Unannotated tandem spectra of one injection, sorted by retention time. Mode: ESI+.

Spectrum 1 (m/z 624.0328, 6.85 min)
> 20 % at m/z 622.0293.
5–20 % at m/z 540.0048.
≤ 5 % at m/z 477.9879 558.0162 393.9697.

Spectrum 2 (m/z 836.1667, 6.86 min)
> 20 % at m/z 129.1012 120.0799 110.0716 136.0746 159.0892 215.1384 130.1030 237.1308 181.1072 201.1229.

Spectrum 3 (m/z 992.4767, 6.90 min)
> 20 % at m/z 120.0812 262.1037 245.0920 159.0913 344.1624 413.1909 391.1424 130.0632 542.2245 373.1367.

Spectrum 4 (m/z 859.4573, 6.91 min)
> 20 % at m/z 129.1025 136.0756 260.1942 120.0811 110.0713 111.0762 200.1370 130.1067 169.1340 212.1020.

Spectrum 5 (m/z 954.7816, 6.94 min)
> 20 % at m/z 248.1230 230.1125 159.0911 344.1649 231.0972 136.0752 120.0804 129.1017 245.0937 213.0860.

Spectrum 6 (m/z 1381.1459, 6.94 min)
> 20 % at m/z 147.0758 120.0805 136.0732 1147.5803 129.1022 707.3088 246.1451 630.2365 560.2394 284.1223.

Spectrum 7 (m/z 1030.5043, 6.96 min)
> 20 % at m/z 159.0915 245.0943 475.2856 344.1629 347.2278 120.0806 542.2261 574.3534 147.1130 104.0530.

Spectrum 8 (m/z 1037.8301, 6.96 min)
> 20 % at m/z 245.0936 344.1640 1037.8363 104.0529 347.2267 159.0898 316.1652 542.2256.
5–20 % at m/z 574.3505 129.1020.

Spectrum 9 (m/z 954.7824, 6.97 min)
> 20 % at m/z 120.0801 136.0742 230.1135 248.1234 116.0693 129.1013 212.0993 159.0901 245.0957 344.1626.

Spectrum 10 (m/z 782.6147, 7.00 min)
> 20 % at m/z 120.0790 129.1008 110.0714 169.1346 136.0752 245.0929 187.1404 159.0892 153.0666 230.1196.

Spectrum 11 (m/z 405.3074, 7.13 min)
> 20 % at m/z 405.3060.
5–20 % at m/z 323.2222 177.1644 313.8530 317.0516 123.8953 184.0779 192.9858 271.9182 375.9488.

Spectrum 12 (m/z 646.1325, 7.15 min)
> 20 % at m/z 646.1327 644.0116.
5–20 % at m/z 587.1290 488.2634 243.8632 194.1113 245.1354 402.2031 589.1241 344.1343.

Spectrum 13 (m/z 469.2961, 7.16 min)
> 20 % at m/z 454.2901 397.2694 297.2527 229.2000 414.2925 109.1032 340.2735 124.1189 307.1421 397.3123.

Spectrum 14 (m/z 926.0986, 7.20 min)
> 20 % at m/z 129.1019 147.0777 159.0920 120.0801 171.1108 212.1033 136.0744 216.0963 245.0797 216.1327.

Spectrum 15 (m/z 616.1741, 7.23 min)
> 20 % at m/z 616.1737 557.1611.
5–20 % at m/z 558.1621 614.1802 555.1666 559.1724.
≤ 5 % at m/z 539.9978 498.1550 97.0365 249.1155.

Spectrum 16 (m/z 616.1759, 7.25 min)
> 20 % at m/z 616.1755 557.1620.
5–20 % at m/z 558.1646 614.1802.
≤ 5 % at m/z 555.1659 498.1471 559.1664 543.1450 556.1716.

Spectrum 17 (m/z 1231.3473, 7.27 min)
> 20 % at m/z 615.1669 616.1700 1231.3400.
5–20 % at m/z 617.1770 571.1766 120.0793 136.0753 597.1518 1229.3572 613.1706.

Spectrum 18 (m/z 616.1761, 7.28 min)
> 20 % at m/z 616.1759 557.1627.
5–20 % at m/z 558.1650 614.1802.
≤ 5 % at m/z 555.1669 559.1683 498.1488 543.1464.

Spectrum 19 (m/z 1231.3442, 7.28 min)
> 20 % at m/z 615.1660 616.1693 1231.3430 617.1756.
5–20 % at m/z 571.1772 613.1707 120.0822 498.1495 615.2748 200.1407.

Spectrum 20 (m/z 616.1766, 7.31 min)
> 20 % at m/z 616.1764 557.1632.
5–20 % at m/z 558.1652 614.1798.
≤ 5 % at m/z 559.1685 498.1490 555.1662 556.1658.

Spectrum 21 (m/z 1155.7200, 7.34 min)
> 20 % at m/z 204.1333 794.4049 120.0810 136.0762 315.1278 129.1018 616.1767 1091.5935 393.0893 631.3409.

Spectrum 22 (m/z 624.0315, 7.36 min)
> 20 % at m/z 622.0291.
5–20 % at m/z 540.0056 477.9878.
≤ 5 % at m/z 558.0148 475.9927.

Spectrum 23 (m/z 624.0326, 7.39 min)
> 20 % at m/z 622.0288.
5–20 % at m/z 540.0055.
≤ 5 % at m/z 477.9875 558.0151 393.9697 455.9860.

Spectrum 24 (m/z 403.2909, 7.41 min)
> 20 % at m/z 403.2925.
5–20 % at m/z 323.2256 341.2293 134.1070 246.9189 325.9797 188.9588 118.9714 119.9556 296.9385.

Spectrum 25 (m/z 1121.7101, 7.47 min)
> 20 % at m/z 136.0758 120.0799 326.1677 204.1329 907.4907 244.0941 314.1170 183.1466 129.1025 525.2640.

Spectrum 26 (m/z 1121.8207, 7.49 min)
> 20 % at m/z 326.1702 120.0808 314.1149 136.0752 794.4053 129.1018 204.1348 284.1982 183.1480 631.3376.

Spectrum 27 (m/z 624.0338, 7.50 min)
> 20 % at m/z 622.0292.
5–20 % at m/z 540.0053.
≤ 5 % at m/z 477.9882 558.0149 475.9926.

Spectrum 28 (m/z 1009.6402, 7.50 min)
> 20 % at m/z 136.0762 120.0807 244.0912 204.1340 183.1472 794.4001 315.1299 129.1021 326.1722 314.1148.

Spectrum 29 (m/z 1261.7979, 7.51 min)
> 20 % at m/z 326.1704 741.3210 794.3994 183.1486 1020.5668 907.4847 454.2278 244.0923 204.1324 631.3373.

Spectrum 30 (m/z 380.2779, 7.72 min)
> 20 % at m/z 171.0612.
5–20 % at m/z 204.9456 172.0635 165.0930 308.9911 335.1519 331.2109 295.1351 193.9728 313.1993.

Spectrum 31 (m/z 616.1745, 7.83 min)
> 20 % at m/z 616.1722 557.1632.
5–20 % at m/z 558.1650 614.1798 437.1905.
≤ 5 % at m/z 438.1959 220.0721 559.1646 246.1313 429.3105.

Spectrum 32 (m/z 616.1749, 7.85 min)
> 20 % at m/z 616.1740 557.1620 558.1613.
5–20 % at m/z 614.1713 558.0209 310.0822 498.1534.
≤ 5 % at m/z 555.1601 184.0805 275.0772.

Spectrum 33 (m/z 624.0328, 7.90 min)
> 20 % at m/z 622.0293.
5–20 % at m/z 540.0048.
≤ 5 % at m/z 477.9887 558.0145.

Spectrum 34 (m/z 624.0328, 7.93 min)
> 20 % at m/z 622.0287.
5–20 % at m/z 540.0042.
≤ 5 % at m/z 477.9879 558.0148 393.9688.

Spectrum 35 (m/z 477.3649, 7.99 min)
> 20 % at m/z 250.1763 251.1797 477.3653.
5–20 % at m/z 220.8602 318.8344 107.0861 275.0014 184.0755 192.0701 228.1029.

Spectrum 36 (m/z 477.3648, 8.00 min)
> 20 % at m/z 250.1770 477.3668.
5–20 % at m/z 251.1831 119.0867 98.9866 129.1019 109.1156 133.0663 181.1018 191.9654.

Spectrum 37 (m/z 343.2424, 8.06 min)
> 20 % at m/z 343.2437 186.2233 202.2105.
5–20 % at m/z 323.3437 231.1059 169.9140 317.0015 149.9514 211.0690 312.8326.

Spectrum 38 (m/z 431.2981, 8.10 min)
> 20 % at m/z 431.2957.
5–20 % at m/z 393.2915 263.0950 272.9123 135.0815 261.1030 116.9701 189.0463 97.9924 185.9733.

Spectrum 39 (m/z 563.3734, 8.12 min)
> 20 % at m/z 563.3761.
5–20 % at m/z 370.2050 234.0494 211.0662 184.0751 185.9434 326.9567 289.1049 158.9600 276.0578.

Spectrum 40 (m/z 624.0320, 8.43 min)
> 20 % at m/z 622.0290.
5–20 % at m/z 540.0053.
≤ 5 % at m/z 477.9882 558.0150 393.9686 475.9914.

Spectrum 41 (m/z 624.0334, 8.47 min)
> 20 % at m/z 622.0288.
5–20 % at m/z 540.0050 477.9877.
≤ 5 % at m/z 558.0156 475.9925 455.9844.

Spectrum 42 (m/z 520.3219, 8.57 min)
> 20 % at m/z 184.0669 104.1037 146.9769.
5–20 % at m/z 313.2639 520.3207 124.9961 459.2347 185.0692 314.2686 337.2617.

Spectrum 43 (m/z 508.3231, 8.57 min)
> 20 % at m/z 184.0672.
5–20 % at m/z 508.3217 104.1037 325.2632 124.9955 185.0697.
≤ 5 % at m/z 337.2625 186.0723 258.0996 490.3127.

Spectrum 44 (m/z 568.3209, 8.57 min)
> 20 % at m/z 184.0662 104.1042.
5–20 % at m/z 568.3192 185.0700 124.9968 186.0688 550.3162.
≤ 5 % at m/z 313.2589 551.3130 306.0744.

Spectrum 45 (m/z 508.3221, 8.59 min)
> 20 % at m/z 184.0668 104.1032.
5–20 % at m/z 508.3217 185.0704 124.9954 490.3165 325.2616 337.2605.
≤ 5 % at m/z 91.0509 338.2580.

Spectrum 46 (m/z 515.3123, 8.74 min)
> 20 % at m/z 459.2463 104.1074 313.2723 146.9814.
5–20 % at m/z 460.2527 478.3257 449.1983.
≤ 5 % at m/z 184.0706 313.3388 236.9900.

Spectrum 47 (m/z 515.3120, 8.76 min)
> 20 % at m/z 459.2447 313.2734 146.9807.
5–20 % at m/z 104.1067 460.2467 184.0768 415.2187 240.1000.
≤ 5 % at m/z 459.1931 270.9160.

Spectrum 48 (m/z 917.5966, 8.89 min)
> 20 % at m/z 339.2868 438.2961 480.3067 482.2604 462.2981 481.3088.
5–20 % at m/z 439.2990 284.2929 340.2909 266.2833.

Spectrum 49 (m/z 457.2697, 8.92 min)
> 20 % at m/z 417.2348 176.9914 451.2075 172.9529.
5–20 % at m/z 136.9305 192.9579 418.2409 154.9442 120.9663 252.9187.

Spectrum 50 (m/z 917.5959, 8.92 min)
> 20 % at m/z 480.3406 339.2871 184.0723 481.3450.
5–20 % at m/z 522.3521 104.1065 266.2815 420.2840 438.2945 523.3539.

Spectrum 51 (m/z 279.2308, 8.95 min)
> 20 % at m/z 184.0712 136.9315 118.9191 104.1064 124.9985 154.9426 112.9910 180.9540 131.0007 131.0879.

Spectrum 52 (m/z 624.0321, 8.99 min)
> 20 % at m/z 622.0288.
5–20 % at m/z 540.0051 477.9874.
≤ 5 % at m/z 558.0146 393.9689.

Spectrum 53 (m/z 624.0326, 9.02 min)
> 20 % at m/z 622.0289.
5–20 % at m/z 540.0054 477.9882.
≤ 5 % at m/z 558.0137 475.9921 393.9702.

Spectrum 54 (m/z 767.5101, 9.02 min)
> 20 % at m/z 767.5085.
5–20 % at m/z 605.1561 129.1020 167.0850.
≤ 5 % at m/z 765.3336 238.1296 372.1922 124.0833 96.0422 116.0730.

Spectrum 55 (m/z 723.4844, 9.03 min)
> 20 % at m/z 723.4836.
≤ 5 % at m/z 495.1413 485.2653 317.1680 221.1377 133.0868 223.9577 226.1555 702.5519 184.0736.

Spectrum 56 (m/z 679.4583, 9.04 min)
> 20 % at m/z 679.4583.
≤ 5 % at m/z 133.0883 184.0703 322.0937 396.9223 405.2343 114.0581 677.4279 492.2002 601.2753.

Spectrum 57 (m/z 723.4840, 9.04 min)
> 20 % at m/z 723.4837.
≤ 5 % at m/z 104.1101 120.0825 129.1018 591.1603 297.0675 213.0982 326.1734 497.3955 526.7792.

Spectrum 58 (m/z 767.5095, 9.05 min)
> 20 % at m/z 767.5107.
5–20 % at m/z 217.0892 498.7619 261.0964 346.1763 174.0613 258.1210 561.3069 477.2770 497.1429.

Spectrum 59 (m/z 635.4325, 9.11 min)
> 20 % at m/z 635.4313.
5–20 % at m/z 447.2282 405.2852 365.1342 293.3142 128.1302.
≤ 5 % at m/z 309.2251 227.2136 577.1766 501.1574.

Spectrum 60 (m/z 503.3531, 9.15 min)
> 20 % at m/z 503.3541.
5–20 % at m/z 184.0724.
≤ 5 % at m/z 125.0003 240.0997 166.0623 433.1491 328.1832 97.1029 411.9119 237.8905.

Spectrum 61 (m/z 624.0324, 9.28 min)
> 20 % at m/z 622.0287.
5–20 % at m/z 540.0047.
≤ 5 % at m/z 477.9879 558.0155 393.9691.

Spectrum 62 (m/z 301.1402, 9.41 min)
> 20 % at m/z 299.3478 121.0125 137.0083 154.9411 298.3428 171.0135 136.9301 237.0923 203.0936 153.0039.

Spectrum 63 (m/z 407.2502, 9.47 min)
> 20 % at m/z 169.0241 112.9986.
5–20 % at m/z 149.0219 94.9907 170.0254 151.0172.
≤ 5 % at m/z 171.0251 292.0428 139.0488 187.0190.

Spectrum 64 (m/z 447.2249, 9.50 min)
> 20 % at m/z 447.2242 313.2558 134.9757 112.9951 314.2614 209.0088.
5–20 % at m/z 169.0173 337.2548 419.1443 239.2234.

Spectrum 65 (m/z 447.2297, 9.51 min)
> 20 % at m/z 447.2292 313.2621 134.9750.
5–20 % at m/z 337.2608 353.2542 314.2663 209.0093 169.0185 112.9962 429.2177.

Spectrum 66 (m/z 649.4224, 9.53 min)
> 20 % at m/z 649.4222.
5–20 % at m/z 184.0643.
≤ 5 % at m/z 302.1264 301.1262 375.2437 239.2351 446.9756 346.6992 267.1138 374.2208.

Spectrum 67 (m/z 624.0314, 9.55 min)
> 20 % at m/z 622.0289.
5–20 % at m/z 540.0052 477.9872.
≤ 5 % at m/z 558.0159 475.9922 455.9850 393.9686.

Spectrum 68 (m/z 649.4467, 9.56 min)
> 20 % at m/z 649.4474 184.0694.
5–20 % at m/z 185.0777 375.2422 450.7702 124.9950 129.1063 320.8817 489.0430.
≤ 5 % at m/z 243.1123.

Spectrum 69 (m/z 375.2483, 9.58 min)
> 20 % at m/z 375.2496.
5–20 % at m/z 159.0677 149.0229 229.9769 290.2345 161.0897 228.1478 136.9207 281.2499 258.9871.

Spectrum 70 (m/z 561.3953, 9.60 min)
> 20 % at m/z 561.3947.
5–20 % at m/z 184.0756 230.9547.
≤ 5 % at m/z 461.2281 139.1275 558.0338 477.2596 479.1852 124.9995 306.8667.

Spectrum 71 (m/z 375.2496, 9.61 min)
> 20 % at m/z 375.2477.
5–20 % at m/z 174.7885 239.9491 373.2040 161.9689 136.9998 191.0960 179.0079 175.0752 352.9700.

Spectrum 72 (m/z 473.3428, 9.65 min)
> 20 % at m/z 473.3439.
5–20 % at m/z 134.9813 339.2927.
≤ 5 % at m/z 339.2223 159.0476 363.2922 168.9900 275.1725 173.1340 379.2818.

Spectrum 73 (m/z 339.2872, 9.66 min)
> 20 % at m/z 136.9276 112.9927 339.2899 203.8768 189.0269 198.0720 133.0976 329.1489 153.0462 172.9458.

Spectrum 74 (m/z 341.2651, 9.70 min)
> 20 % at m/z 341.2643.
5–20 % at m/z 339.2158 321.2073 108.9827.
≤ 5 % at m/z 256.0715 199.0075 173.1602 257.1096 163.0686 179.9932.

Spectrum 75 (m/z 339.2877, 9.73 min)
> 20 % at m/z 321.2119 339.2911 174.9882 105.0695 133.1064 219.0705 97.9805 164.1517 247.2426 254.0588.

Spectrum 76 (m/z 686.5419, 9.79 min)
> 20 % at m/z 459.3533 460.3569.
5–20 % at m/z 250.1761 461.3593.
≤ 5 % at m/z 462.3589.

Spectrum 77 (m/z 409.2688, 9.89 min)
> 20 % at m/z 113.0000 169.0256.
5–20 % at m/z 170.0307 171.0324.
≤ 5 % at m/z 155.0098 139.0159 241.0556 225.2596 275.1330 158.0714.

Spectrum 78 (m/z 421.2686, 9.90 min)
> 20 % at m/z 169.0251 112.9995 313.2778.
5–20 % at m/z 95.0876 190.9833 173.0426 120.0622 124.0811 247.2488 383.2719.

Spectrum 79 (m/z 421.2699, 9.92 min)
> 20 % at m/z 169.0247 113.0005 98.9845.
5–20 % at m/z 346.2686 165.1337 217.9979 313.2598 229.1908 253.1788 170.0278.

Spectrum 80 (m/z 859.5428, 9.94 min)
> 20 % at m/z 339.2872 169.0252 559.2830 453.2327.
5–20 % at m/z 340.2912 411.2852 473.2592 447.2404 433.2690 265.2476.

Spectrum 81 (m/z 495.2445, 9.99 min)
> 20 % at m/z 413.3215 150.9503 463.2194 204.9796 156.9625.
5–20 % at m/z 168.9550 112.9970 154.9382 451.2113 186.9691.

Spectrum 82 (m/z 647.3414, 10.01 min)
> 20 % at m/z 647.3397 184.0729.
5–20 % at m/z 185.0755 350.2636 527.3967 490.2264 321.2345 349.3345 407.1692 453.2352.

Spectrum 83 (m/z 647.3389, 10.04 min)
> 20 % at m/z 184.0723 647.3395.
5–20 % at m/z 527.3978 348.2791 185.0768 431.2509 619.2124 301.1392 321.2463 527.4354.

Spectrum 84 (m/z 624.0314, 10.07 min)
> 20 % at m/z 622.0291.
5–20 % at m/z 540.0048 477.9878.
≤ 5 % at m/z 558.0152 475.9913.

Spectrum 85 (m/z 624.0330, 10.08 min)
> 20 % at m/z 622.0289.
5–20 % at m/z 540.0045 477.9875.
≤ 5 % at m/z 558.0162 393.9696.

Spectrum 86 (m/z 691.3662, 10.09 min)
> 20 % at m/z 691.3617.
5–20 % at m/z 184.0718 603.0308 117.0344 263.9497 485.1210 392.1092 292.2325 367.0941 95.0610.

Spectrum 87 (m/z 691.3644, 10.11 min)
> 20 % at m/z 691.3665 184.0729 622.0346.
5–20 % at m/z 339.1372 540.0092 351.9100 132.0911 304.7947 674.2184 262.9915.

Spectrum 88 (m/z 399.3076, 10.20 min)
> 20 % at m/z 399.3053 117.9604 133.9680.
5–20 % at m/z 126.9548 155.9741 275.9909 201.9768 115.9612 312.1013 114.0941.

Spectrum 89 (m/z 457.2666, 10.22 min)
> 20 % at m/z 457.2657 176.9880 191.0089 379.1849.
5–20 % at m/z 361.2221 435.2820 184.0021 154.0857 112.1133 298.1063.

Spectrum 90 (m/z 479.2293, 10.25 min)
> 20 % at m/z 479.2274.
≤ 5 % at m/z 447.2184 205.0137 105.0715 421.2104 476.9771 170.0252 194.0058 134.0125 175.1433.

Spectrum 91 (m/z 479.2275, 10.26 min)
> 20 % at m/z 479.2268.
≤ 5 % at m/z 365.3011 156.9605 124.9413 447.2215 414.1376 415.9640 110.0748 123.0757 152.0323.

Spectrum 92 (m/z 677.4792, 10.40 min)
> 20 % at m/z 677.4800.
5–20 % at m/z 184.0719.
≤ 5 % at m/z 465.2231 139.1297 476.2175 597.3621 346.8679 363.7387 445.1577 577.4276.

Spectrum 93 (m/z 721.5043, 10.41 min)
> 20 % at m/z 721.5068.
5–20 % at m/z 491.2446 421.2096 286.9711 323.0287 206.9749 323.9690 184.0775 514.2554 133.0844.

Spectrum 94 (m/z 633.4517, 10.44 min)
> 20 % at m/z 633.4522.
5–20 % at m/z 497.2590.
≤ 5 % at m/z 321.2484 498.2564 136.0613 54.8952 369.1304 325.7065 349.2264 434.0468.

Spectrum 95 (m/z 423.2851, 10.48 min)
> 20 % at m/z 169.0248 112.9996.
5–20 % at m/z 313.2763 98.9805 174.9889 375.2200 170.0285 341.9138 215.0436 295.1449.

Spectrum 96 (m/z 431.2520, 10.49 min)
> 20 % at m/z 169.0243 112.9994 431.2514.
5–20 % at m/z 429.2439 265.2430 175.0117 138.9633 168.8892 100.8961 148.9888.

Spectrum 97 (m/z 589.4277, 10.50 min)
> 20 % at m/z 589.4261.
5–20 % at m/z 260.9620.
≤ 5 % at m/z 218.9556 461.6942 366.0739 336.9370 242.8457 412.6703 240.9535 353.2685.

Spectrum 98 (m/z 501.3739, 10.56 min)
> 20 % at m/z 501.3737.
≤ 5 % at m/z 213.9286 467.2395 224.9433 359.2262 154.1177 433.9723 451.8256 236.9775 498.2616.

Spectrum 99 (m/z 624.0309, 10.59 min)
> 20 % at m/z 622.0287.
5–20 % at m/z 540.0045.
≤ 5 % at m/z 477.9879 558.0155 393.9683.

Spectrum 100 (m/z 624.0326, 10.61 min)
> 20 % at m/z 622.0287.
5–20 % at m/z 540.0048 477.9881.
≤ 5 % at m/z 558.0150 393.9700 455.9855.

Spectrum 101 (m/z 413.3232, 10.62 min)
> 20 % at m/z 413.3232.
5–20 % at m/z 113.0008 168.9633 206.0566 310.9645.
≤ 5 % at m/z 209.0750 124.0855 200.9977 331.2172 353.0742.

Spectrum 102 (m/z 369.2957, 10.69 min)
> 20 % at m/z 369.2957.
5–20 % at m/z 169.9956 174.9881 107.0881 129.9682 123.0911 176.9855 287.3530 174.1372 324.3316.

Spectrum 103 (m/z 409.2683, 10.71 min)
> 20 % at m/z 169.0260 112.9994.
5–20 % at m/z 94.9893 150.9477 186.9639 390.2614 195.1173 281.1798 165.0238 245.0719.

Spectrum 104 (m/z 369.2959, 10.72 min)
> 20 % at m/z 369.2964.
5–20 % at m/z 339.2213 241.8956 325.2260 144.0684 236.8582 140.9811 156.9875 174.9881 354.3303.

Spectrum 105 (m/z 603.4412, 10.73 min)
> 20 % at m/z 603.4430.
5–20 % at m/z 351.2491 371.1918 491.2034 242.8891 244.9380 290.9323 62.8931 185.0876 326.1802.

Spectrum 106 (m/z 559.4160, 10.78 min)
> 20 % at m/z 559.4152.
5–20 % at m/z 136.8438.
≤ 5 % at m/z 182.9385 166.9214 216.9191 523.4080 190.1270 170.9959 184.0856 421.2000.

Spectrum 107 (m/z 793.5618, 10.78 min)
> 20 % at m/z 793.5607.
5–20 % at m/z 227.0710 345.1855 281.9802 333.1820 482.1962 194.9732 284.1272 344.1411 483.9219.

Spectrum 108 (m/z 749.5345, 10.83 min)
> 20 % at m/z 749.5351.
5–20 % at m/z 421.1570 469.3411 244.1485 356.1099 169.0210 418.2454 605.0923.
≤ 5 % at m/z 268.1744 421.2142.

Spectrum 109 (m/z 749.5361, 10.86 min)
> 20 % at m/z 749.5360.
5–20 % at m/z 351.2493 421.2160 246.9612 151.1487 581.2648 466.8725 301.1582 748.0004 249.1150.

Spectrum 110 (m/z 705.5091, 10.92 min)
> 20 % at m/z 705.5099.
5–20 % at m/z 376.3135 377.3224 351.2531 352.2502 349.2124.
≤ 5 % at m/z 453.2633 361.1568 367.1890 248.0556.

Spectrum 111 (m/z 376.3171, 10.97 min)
> 20 % at m/z 376.3183.
5–20 % at m/z 335.1666 180.0323 334.1679 159.0099 167.0383 333.1526 194.0556 164.9940 115.1390.

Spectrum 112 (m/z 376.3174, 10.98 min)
> 20 % at m/z 376.3170.
5–20 % at m/z 335.1620 333.1459 155.0113 189.0062 334.1704 141.0006 236.0512 150.9886 229.8863.

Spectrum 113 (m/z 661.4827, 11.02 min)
> 20 % at m/z 661.4838.
≤ 5 % at m/z 135.0500 190.9997 340.1670 393.3578 361.0257 361.1729 266.1567 261.1186 319.1875.

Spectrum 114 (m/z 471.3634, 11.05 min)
> 20 % at m/z 471.3641.
5–20 % at m/z 341.3030 134.9818 342.3061.
≤ 5 % at m/z 162.0421 267.2679 319.7182 231.0390 412.0729 419.2256.

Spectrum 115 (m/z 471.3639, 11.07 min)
> 20 % at m/z 471.3631.
5–20 % at m/z 341.3022 112.9997 123.1219 169.0291.
≤ 5 % at m/z 319.1996 337.2070 209.0923 342.3062 109.1071.

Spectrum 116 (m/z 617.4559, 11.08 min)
> 20 % at m/z 617.4577 540.0006.
5–20 % at m/z 413.9723 558.0106 393.9656 475.9944 455.9838 477.9911 395.9619 351.9591.

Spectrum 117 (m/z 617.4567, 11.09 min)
> 20 % at m/z 617.4576 540.0070.
5–20 % at m/z 455.9834 477.9845 558.0151 415.9637 331.9523 475.9854 393.9721 329.9604.

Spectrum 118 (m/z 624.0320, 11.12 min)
> 20 % at m/z 622.0289.
5–20 % at m/z 540.0052.
≤ 5 % at m/z 477.9880 558.0145 475.9917.

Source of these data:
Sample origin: Homo sapiens
Mass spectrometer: maXis
This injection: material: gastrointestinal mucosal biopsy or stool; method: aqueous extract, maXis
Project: Human dataset
Tags: Human, Gastrointestinal tract
MassIVE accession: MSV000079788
